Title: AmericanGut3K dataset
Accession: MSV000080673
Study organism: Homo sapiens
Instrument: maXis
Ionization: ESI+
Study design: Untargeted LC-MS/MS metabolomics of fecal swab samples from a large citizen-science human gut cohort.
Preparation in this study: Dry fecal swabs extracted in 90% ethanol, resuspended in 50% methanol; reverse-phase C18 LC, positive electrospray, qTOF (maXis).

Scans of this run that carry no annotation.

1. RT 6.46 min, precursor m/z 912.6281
[
115.0735(125)
136.0513(158)
175.1267(137)
184.0793(121)
307.2316(100)
311.3087(137)
312.2346(96)
349.2570(121)
390.9657(137)
391.0349(83)
393.3567(104)
409.1939(87)
428.0532(96)
452.8538(96)
485.3046(87)
487.8021(192)
558.0545(112)
615.5737(100)
621.3815(112)
747.1627(96)
751.4968(92)
764.1743(146)
817.0754(129)
847.0239(92)
881.0815(83)
881.9952(83)
909.6680(112)
912.6290(999)
]

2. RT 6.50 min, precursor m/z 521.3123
[
86.0628(82)
104.1110(69)
126.0262(64)
129.0375(66)
166.0589(50)
184.0745(282)
199.9443(78)
257.0789(39)
257.1077(80)
273.1611(55)
279.1288(50)
287.9782(46)
296.8676(71)
306.0505(60)
341.3022(57)
420.0836(69)
452.7406(50)
452.9619(64)
463.2997(94)
476.9822(69)
486.2414(50)
493.5623(44)
521.3058(999)
]

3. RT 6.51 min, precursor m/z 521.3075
[
104.1022(37)
126.0295(30)
180.9231(42)
184.0736(135)
189.0154(30)
220.0548(39)
236.0993(38)
259.9884(48)
297.2444(27)
315.8491(32)
319.2676(44)
335.7077(45)
360.9605(37)
374.8459(45)
375.8157(49)
416.0073(46)
416.9301(45)
432.4536(24)
463.2402(42)
463.3069(70)
489.3281(28)
496.2823(61)
504.1396(62)
505.0421(41)
506.2574(32)
518.3578(28)
521.3113(999)
]

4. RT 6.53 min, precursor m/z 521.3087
[
104.1071(90)
166.0100(66)
184.0752(86)
216.1225(50)
221.0779(36)
221.1512(54)
258.8320(44)
262.9431(62)
275.1179(58)
306.2014(48)
319.2801(58)
321.0526(48)
325.2718(36)
341.2369(38)
401.2087(70)
408.7495(36)
459.0210(72)
463.2917(86)
474.9494(58)
475.1802(52)
483.1193(44)
504.8983(38)
505.8851(48)
506.3448(62)
521.3103(999)
]

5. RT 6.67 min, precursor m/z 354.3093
[
75.0232(130)
77.0052(54)
79.0205(190)
93.0432(63)
95.0138(60)
113.0721(74)
118.0732(54)
129.0715(208)
131.0875(90)
135.0816(67)
145.1069(90)
161.0981(161)
167.1134(67)
173.0930(63)
223.1706(65)
237.0056(76)
262.1394(67)
272.9025(58)
281.8925(74)
295.2807(56)
296.0162(58)
297.2841(69)
313.2933(240)
314.2950(63)
331.3052(999)
332.3041(172)
349.3167(137)
350.3236(58)
]

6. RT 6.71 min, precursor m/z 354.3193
[
75.0250(84)
79.0105(110)
107.0702(119)
111.0623(113)
117.0726(342)
119.0507(87)
129.0724(197)
135.0792(90)
147.0831(161)
155.0958(100)
155.1858(122)
161.1010(97)
161.1380(110)
167.1100(126)
175.1127(110)
194.8925(103)
237.0307(81)
250.0704(126)
295.2891(87)
313.2922(383)
329.2863(87)
331.3040(999)
332.3027(177)
333.3005(145)
334.0575(84)
339.2864(81)
349.3275(274)
354.3159(374)
]

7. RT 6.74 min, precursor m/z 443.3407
[
109.1010(79)
152.1531(95)
162.0142(73)
177.0935(63)
217.0807(98)
262.1747(66)
269.1828(60)
273.1823(82)
285.1319(85)
288.9353(111)
291.0275(60)
291.0608(63)
320.2364(60)
335.0087(92)
383.3296(76)
385.2814(79)
387.2334(54)
402.2650(57)
424.0078(60)
429.2846(92)
441.1701(63)
441.3244(54)
443.3354(999)
]

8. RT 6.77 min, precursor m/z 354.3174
[
75.0245(370)
90.0397(157)
95.0109(180)
99.0611(148)
101.0460(134)
117.0719(342)
121.0674(190)
131.0878(273)
132.0865(134)
145.1080(236)
161.1005(194)
167.1841(143)
197.1428(176)
207.1793(143)
219.1760(166)
276.0929(143)
293.2802(190)
306.0645(194)
313.2315(162)
313.2969(504)
314.2932(213)
327.8561(171)
331.3067(999)
332.3047(231)
333.3047(282)
349.3217(273)
350.3038(139)
354.3180(995)
]

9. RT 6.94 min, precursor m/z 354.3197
[
75.0249(56)
77.0034(37)
81.0710(41)
85.0998(37)
89.0425(37)
95.0174(48)
97.0991(38)
99.0633(114)
101.0606(42)
113.1335(42)
117.0715(108)
125.1308(42)
129.0744(46)
131.0866(68)
135.0730(65)
142.0896(41)
145.1022(37)
176.0648(40)
178.0522(41)
247.0963(43)
298.2506(42)
313.2933(290)
331.3047(999)
332.3073(168)
333.3132(56)
349.3152(160)
350.3152(50)
354.3182(377)
]

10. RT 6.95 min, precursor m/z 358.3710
[
77.0223(74)
79.0017(139)
84.9588(90)
105.0710(99)
106.0860(87)
142.9340(77)
143.0824(99)
157.1003(93)
169.0650(53)
177.1625(124)
183.1780(77)
187.0073(90)
192.8519(59)
201.1289(84)
214.1316(118)
317.1128(49)
342.7200(111)
351.9549(96)
356.2306(80)
356.2810(124)
358.3689(999)
]

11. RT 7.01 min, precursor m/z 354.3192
[
79.0198(82)
86.0548(65)
95.0153(137)
99.0742(61)
107.0530(125)
113.0795(118)
131.0872(387)
132.0900(89)
142.9444(65)
147.0411(78)
153.1693(74)
167.0880(61)
172.1198(55)
217.1595(55)
230.1429(63)
253.2426(55)
303.2752(97)
313.2949(323)
314.2939(137)
315.1427(55)
316.1111(72)
331.3050(999)
332.3044(131)
333.3060(196)
337.2169(59)
338.3916(59)
349.3255(116)
354.3226(279)
]

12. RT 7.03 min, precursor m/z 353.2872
[
75.0249(135)
77.0053(238)
79.0191(98)
95.0146(247)
113.0815(168)
117.0716(303)
121.0673(107)
125.0526(135)
127.1467(98)
131.0865(168)
132.9776(103)
133.0901(103)
149.0981(163)
175.1151(112)
230.0760(112)
242.1875(98)
248.2133(112)
255.2149(112)
261.2140(140)
294.2739(168)
297.2386(112)
313.2901(257)
314.3039(112)
329.2914(117)
331.3013(999)
332.3060(233)
333.2127(121)
349.3090(210)
]

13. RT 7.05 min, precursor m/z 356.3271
[
75.0262(128)
76.9956(124)
79.0201(110)
93.0360(149)
107.0527(153)
113.0271(107)
117.0757(171)
123.0611(100)
125.0686(149)
131.0950(235)
135.0168(100)
135.0844(100)
147.0914(135)
177.1640(100)
288.2539(128)
303.1858(135)
313.2921(356)
314.3000(235)
315.2909(100)
331.3040(999)
332.3042(419)
333.3057(235)
339.3591(114)
340.3740(139)
341.2744(114)
349.3215(103)
354.2392(121)
354.3200(697)
]

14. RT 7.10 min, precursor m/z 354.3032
[
75.0247(110)
79.0023(66)
89.0447(77)
93.0360(331)
96.0152(58)
99.0619(95)
108.0228(81)
117.0703(79)
121.0693(170)
131.0914(60)
134.9440(58)
135.0822(62)
144.0460(50)
147.0762(54)
149.1268(68)
167.1847(54)
175.1307(60)
230.1314(85)
248.8820(56)
251.2699(54)
294.2815(77)
303.2757(54)
313.2916(319)
331.2474(108)
331.3054(999)
332.3037(290)
334.1088(91)
349.3215(153)
]

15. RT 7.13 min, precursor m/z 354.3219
[
75.0251(84)
77.0223(51)
89.0420(84)
95.0153(65)
113.0759(40)
117.0717(124)
125.1304(40)
126.0769(42)
131.0887(163)
145.1053(52)
147.0864(94)
153.0916(40)
167.1264(38)
204.1444(43)
207.0582(38)
211.2366(38)
241.2189(43)
285.2593(38)
289.2359(42)
292.2655(39)
313.2921(248)
314.2905(66)
331.3046(999)
332.2994(241)
333.3079(39)
340.3623(46)
346.0882(49)
349.3144(77)
]

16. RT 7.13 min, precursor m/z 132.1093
[
86.0954(999)
87.1025(132)
90.9013(60)
91.0578(85)
97.0085(70)
]

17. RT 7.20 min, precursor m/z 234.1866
[
133.1045(923)
137.1194(320)
145.1021(415)
147.1173(999)
150.1240(659)
162.1212(659)
191.0956(434)
]

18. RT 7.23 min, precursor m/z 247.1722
[
97.0659(103)
124.0865(999)
125.8465(53)
140.0693(65)
148.0702(94)
149.0837(97)
185.8836(76)
200.1290(109)
206.0558(47)
212.1386(106)
213.1499(85)
221.1541(273)
221.2723(73)
247.1704(97)
]

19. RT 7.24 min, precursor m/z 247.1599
[
124.0870(999)
148.0858(157)
165.0977(43)
175.0335(92)
186.1029(95)
188.0049(97)
203.1347(73)
204.1342(111)
212.1411(79)
221.1503(311)
237.0903(87)
247.1638(133)
]

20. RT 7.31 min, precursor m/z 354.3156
[
77.0032(102)
89.0414(69)
93.0401(66)
95.0163(175)
101.0432(92)
117.0720(170)
128.0901(88)
142.0513(52)
147.0661(64)
165.0913(83)
230.1392(97)
233.1874(62)
236.2481(54)
244.0764(83)
246.2402(62)
275.2425(99)
281.0104(52)
296.2838(97)
303.2568(69)
313.2904(282)
314.2963(59)
315.2983(57)
331.2470(59)
331.3028(999)
332.3036(331)
333.2976(64)
338.6588(59)
349.3095(277)
]

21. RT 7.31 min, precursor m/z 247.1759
[
124.0866(999)
125.0957(69)
148.0883(51)
162.9991(73)
165.1128(73)
167.0224(42)
206.1382(82)
212.1442(133)
217.0128(44)
221.1134(35)
221.1450(69)
224.1636(110)
239.1094(64)
]

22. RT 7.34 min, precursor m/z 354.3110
[
75.0246(73)
77.0046(139)
79.0215(81)
81.0699(37)
93.0342(37)
95.0173(67)
99.0593(89)
117.0722(170)
121.0676(82)
131.0895(165)
135.0875(53)
143.0867(34)
147.0829(119)
148.0809(42)
149.1016(52)
165.1215(46)
168.1474(37)
181.1244(34)
216.1780(35)
237.1854(34)
313.2926(194)
314.3012(82)
331.3049(999)
332.3048(324)
332.8311(35)
339.2994(39)
349.3051(117)
352.3294(47)
]

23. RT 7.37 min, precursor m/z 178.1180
[
91.0518(895)
119.0300(293)
119.0491(999)
]

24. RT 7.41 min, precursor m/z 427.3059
[
176.1341(41)
182.1265(43)
189.0335(41)
189.1343(47)
198.8618(45)
245.0784(35)
249.1516(37)
254.1444(51)
311.1941(37)
362.1532(63)
371.1602(47)
387.7529(33)
409.2553(33)
418.2498(45)
425.2841(35)
425.3592(41)
427.3034(999)
]

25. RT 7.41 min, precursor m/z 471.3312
[
113.0386(57)
140.0690(75)
148.1199(109)
171.1048(69)
212.9480(75)
225.9889(69)
236.8194(75)
253.2213(63)
284.2819(91)
307.1156(81)
335.0058(118)
336.0756(57)
415.3141(51)
436.2858(72)
468.3741(48)
469.3097(109)
469.3765(103)
471.3276(999)
]

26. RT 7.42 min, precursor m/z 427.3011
[
101.0779(88)
111.1155(46)
155.0187(46)
156.9741(58)
167.9283(71)
184.0699(102)
192.0204(65)
223.0886(58)
269.1186(35)
301.1500(59)
324.2166(56)
331.3045(35)
336.3269(46)
346.9248(33)
367.1626(35)
381.2051(33)
387.2228(58)
389.3074(63)
403.3620(71)
425.2763(42)
427.3033(999)
]

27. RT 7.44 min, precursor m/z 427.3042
[
110.0726(43)
228.1548(55)
253.1888(63)
257.1166(45)
293.2206(76)
294.0190(33)
342.8352(47)
351.3231(51)
366.8224(33)
381.2878(35)
408.3883(33)
425.3638(35)
427.3057(999)
]

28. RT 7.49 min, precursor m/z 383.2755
[
77.0043(79)
129.0499(68)
132.9964(58)
145.0421(105)
159.0242(77)
161.1358(68)
249.2559(44)
277.1069(44)
281.9066(44)
324.3046(40)
337.2216(49)
357.1361(40)
381.3274(280)
383.2780(999)
]

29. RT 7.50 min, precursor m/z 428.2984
[
90.9750(447)
173.0793(500)
180.9852(999)
226.8782(500)
281.1559(473)
290.0877(841)
305.0849(815)
371.1948(552)
381.2947(526)
411.2895(789)
]

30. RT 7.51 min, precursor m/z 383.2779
[
97.0634(84)
117.0883(71)
143.0145(171)
157.0485(79)
183.1219(79)
239.1924(74)
245.2261(60)
255.2125(50)
345.2316(50)
381.1613(58)
381.3276(339)
383.2752(999)
]

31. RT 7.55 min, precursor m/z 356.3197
[
75.0244(218)
77.0053(297)
95.0149(154)
97.0131(166)
99.0601(88)
117.0743(82)
121.0679(118)
131.0871(248)
135.0827(148)
141.1085(97)
149.1339(127)
158.1093(82)
163.1160(82)
195.2134(100)
198.0812(76)
273.0800(112)
295.2161(82)
303.1880(73)
308.2740(97)
310.3077(73)
313.2991(203)
330.3160(88)
331.3034(999)
332.3069(206)
333.1610(100)
350.3192(233)
352.3160(88)
354.3139(581)
]

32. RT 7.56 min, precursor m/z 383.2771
[
82.9464(57)
117.0716(44)
143.0172(90)
144.9164(68)
145.0423(85)
199.0779(98)
203.1325(49)
308.1437(74)
320.1294(52)
341.1729(93)
342.3051(49)
368.3296(57)
381.3295(295)
383.2740(999)
]

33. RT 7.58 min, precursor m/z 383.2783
[
82.9428(42)
145.0425(49)
157.1013(91)
160.9595(70)
171.1180(67)
182.0677(44)
189.0881(67)
236.1201(49)
263.1940(54)
307.1956(70)
345.3204(47)
349.2648(78)
362.8214(42)
381.2292(101)
381.2932(70)
381.3322(197)
383.2748(999)
]

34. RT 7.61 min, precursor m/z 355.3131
[
75.0262(43)
77.0018(48)
95.0151(52)
97.0991(78)
117.0687(107)
118.0753(46)
127.1005(63)
131.0871(56)
143.0889(45)
147.0840(48)
164.9602(46)
165.0953(43)
177.1626(84)
230.1410(63)
253.2856(46)
285.2627(43)
295.2849(39)
313.2546(121)
313.2911(174)
314.3018(62)
331.3025(999)
332.3052(337)
333.2930(68)
349.3073(174)
350.3155(104)
351.3144(39)
353.2737(53)
353.3024(55)
]

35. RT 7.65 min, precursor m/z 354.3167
[
75.0247(133)
77.0046(309)
85.0477(100)
97.0989(133)
99.0575(57)
99.1190(67)
100.1194(53)
114.0241(57)
117.0744(176)
121.0661(85)
127.1498(72)
131.0919(199)
135.0834(84)
147.0832(92)
155.1306(59)
165.0938(77)
251.2706(62)
261.2189(56)
263.2298(61)
281.1847(59)
295.2772(104)
296.2852(56)
313.2984(199)
314.3012(164)
331.3045(999)
332.3043(286)
349.3205(74)
354.3193(393)
]

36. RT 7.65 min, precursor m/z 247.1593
[
107.9659(61)
124.0876(999)
125.0905(95)
153.9893(83)
165.0843(54)
189.1160(102)
212.1538(132)
221.1494(144)
232.9562(78)
]

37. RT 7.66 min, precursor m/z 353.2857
[
75.0247(65)
77.0046(52)
85.0960(31)
93.0352(31)
95.0173(79)
113.0799(68)
117.0719(92)
121.0712(36)
131.0888(107)
145.0692(40)
145.1009(50)
147.0835(92)
161.0981(36)
195.1204(42)
198.0920(30)
289.2598(37)
311.2877(34)
313.2934(307)
330.8433(30)
331.2074(45)
331.3031(999)
332.3081(126)
339.3180(30)
349.3175(147)
353.2870(68)
]

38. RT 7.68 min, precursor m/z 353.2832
[
75.0265(115)
77.0039(100)
81.0348(57)
81.0711(57)
83.0858(50)
89.0588(52)
93.0387(69)
99.0607(59)
107.0519(44)
117.0740(157)
118.0780(48)
147.0828(78)
149.1002(80)
158.9921(54)
203.1332(63)
235.2423(46)
271.2484(54)
273.0465(61)
313.2969(270)
317.2816(46)
331.3018(999)
332.2043(55)
332.3051(191)
347.1816(50)
349.3204(54)
350.3110(57)
351.2140(65)
351.2603(48)
]

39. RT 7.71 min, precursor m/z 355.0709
[
75.0283(47)
89.0404(51)
95.0155(79)
97.0768(50)
99.0646(79)
115.0596(50)
123.0639(68)
131.0877(230)
134.0387(56)
135.0737(48)
147.0828(80)
203.1873(42)
204.8868(42)
284.9980(47)
287.2811(51)
295.2902(82)
313.2451(82)
313.2925(208)
314.3013(114)
331.2609(108)
331.3023(999)
332.3076(228)
333.3016(61)
336.3101(43)
349.3135(127)
350.3109(153)
353.1485(82)
353.2846(142)
]

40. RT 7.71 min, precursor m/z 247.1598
[
80.9490(48)
124.0869(999)
166.1168(40)
170.0741(46)
191.1689(63)
206.1395(124)
212.0953(44)
215.9136(54)
221.1459(59)
229.0703(48)
]

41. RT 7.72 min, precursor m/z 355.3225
[
75.0261(80)
77.0020(106)
81.0660(61)
85.0444(95)
95.0141(83)
97.0469(96)
99.0617(145)
101.0434(67)
107.0518(221)
117.0717(119)
120.0319(63)
131.0702(83)
131.0871(152)
145.1071(145)
175.1132(61)
192.0609(65)
253.2134(63)
285.0156(83)
286.0080(57)
303.0179(65)
313.2919(306)
323.2495(59)
331.3075(999)
332.3056(284)
349.3084(180)
353.1473(59)
353.2836(89)
355.3177(143)
]

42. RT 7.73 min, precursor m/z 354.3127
[
75.0261(79)
77.0051(161)
79.0228(52)
85.0993(49)
95.0145(108)
95.0820(46)
99.0611(46)
103.0256(57)
105.0359(52)
111.0444(63)
113.0805(64)
118.0776(49)
161.0989(81)
165.0668(61)
211.1856(54)
237.7429(90)
293.2357(120)
311.2837(71)
312.2794(46)
313.2940(117)
314.2935(110)
316.7889(63)
324.0971(56)
329.3059(52)
331.3037(999)
331.3489(49)
332.3067(215)
349.3162(152)
]

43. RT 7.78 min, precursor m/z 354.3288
[
75.0257(295)
93.0370(56)
95.0051(95)
97.0996(90)
111.0577(56)
111.1153(70)
117.0749(203)
126.1369(72)
129.0747(76)
131.0880(330)
135.0798(106)
145.1026(63)
147.0811(119)
153.1077(72)
165.0928(74)
175.1225(70)
290.2675(56)
296.2821(58)
297.2052(65)
312.3418(63)
313.2909(324)
314.2894(169)
314.6948(58)
331.2648(90)
331.3052(999)
332.3032(283)
333.3097(178)
349.3120(189)
]

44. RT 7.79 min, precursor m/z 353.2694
[
75.0255(63)
77.0044(113)
85.1042(57)
89.0432(51)
89.0563(39)
93.0331(66)
95.0170(148)
97.1020(39)
99.0644(98)
111.1191(39)
113.0278(74)
113.0696(40)
117.0726(78)
121.0710(51)
125.1326(42)
131.0900(57)
147.0819(39)
165.0951(39)
191.1436(44)
289.2604(46)
295.2720(70)
313.2950(262)
314.2839(66)
325.1788(66)
331.3016(999)
332.3046(308)
333.2605(44)
349.3144(113)
]

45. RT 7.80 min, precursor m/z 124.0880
[
123.0558(51)
123.0784(96)
124.0354(75)
124.0863(999)
]

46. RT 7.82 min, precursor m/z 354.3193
[
77.0051(233)
79.0227(77)
83.0845(47)
93.0329(51)
97.0116(93)
107.0531(53)
113.0770(57)
117.0757(108)
120.0476(47)
121.0709(44)
125.0726(64)
131.0839(66)
135.0807(228)
149.0957(58)
165.0953(46)
228.1994(53)
271.1623(46)
283.2385(77)
313.2919(213)
314.2994(78)
321.2816(64)
331.2382(120)
331.2572(120)
331.2992(999)
332.3083(239)
338.2092(71)
352.3569(53)
354.3171(635)
]

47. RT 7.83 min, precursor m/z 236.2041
[
89.0575(47)
97.0646(50)
113.9601(56)
133.0994(73)
147.1152(75)
150.1236(60)
152.0749(82)
177.1263(34)
207.0322(43)
218.1872(62)
236.2018(999)
]

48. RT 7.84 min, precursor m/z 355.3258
[
77.0040(87)
79.0208(103)
81.0707(31)
93.0364(99)
95.0146(55)
98.1038(31)
113.0271(62)
117.0706(84)
125.0672(34)
131.0925(177)
140.0670(34)
153.0883(45)
159.1253(34)
161.0993(39)
195.1237(32)
295.2827(34)
313.2930(312)
314.2950(43)
331.3031(999)
332.3052(247)
333.3032(87)
348.8712(35)
349.3190(141)
350.3144(40)
353.2827(34)
355.3218(244)
]

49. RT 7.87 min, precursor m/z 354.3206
[
75.0244(108)
77.0052(155)
85.0449(51)
85.1025(43)
91.0570(38)
105.0346(47)
113.1330(36)
117.0745(195)
119.0678(38)
121.0687(38)
127.0976(42)
131.0854(150)
135.0830(72)
147.0864(78)
175.1177(40)
245.2414(65)
295.2903(78)
296.1776(66)
297.2657(38)
313.2914(380)
314.3020(48)
315.2883(73)
329.9905(43)
331.3057(999)
332.3022(234)
349.3185(59)
350.3177(48)
354.3190(367)
]

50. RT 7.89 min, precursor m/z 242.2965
[
85.0989(999)
165.0886(369)
]

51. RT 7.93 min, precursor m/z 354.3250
[
77.0040(48)
79.0159(108)
89.0586(54)
93.0308(73)
105.0386(45)
117.0736(136)
131.0865(65)
147.0803(102)
148.0758(58)
149.0926(54)
158.0955(47)
162.1387(48)
179.1775(61)
182.9281(60)
195.1231(52)
256.9898(54)
283.2635(52)
295.2738(48)
303.2587(45)
311.2836(65)
313.2370(48)
313.2938(190)
314.2910(151)
331.3035(999)
332.3076(236)
332.9209(45)
349.3127(138)
350.3573(61)
]
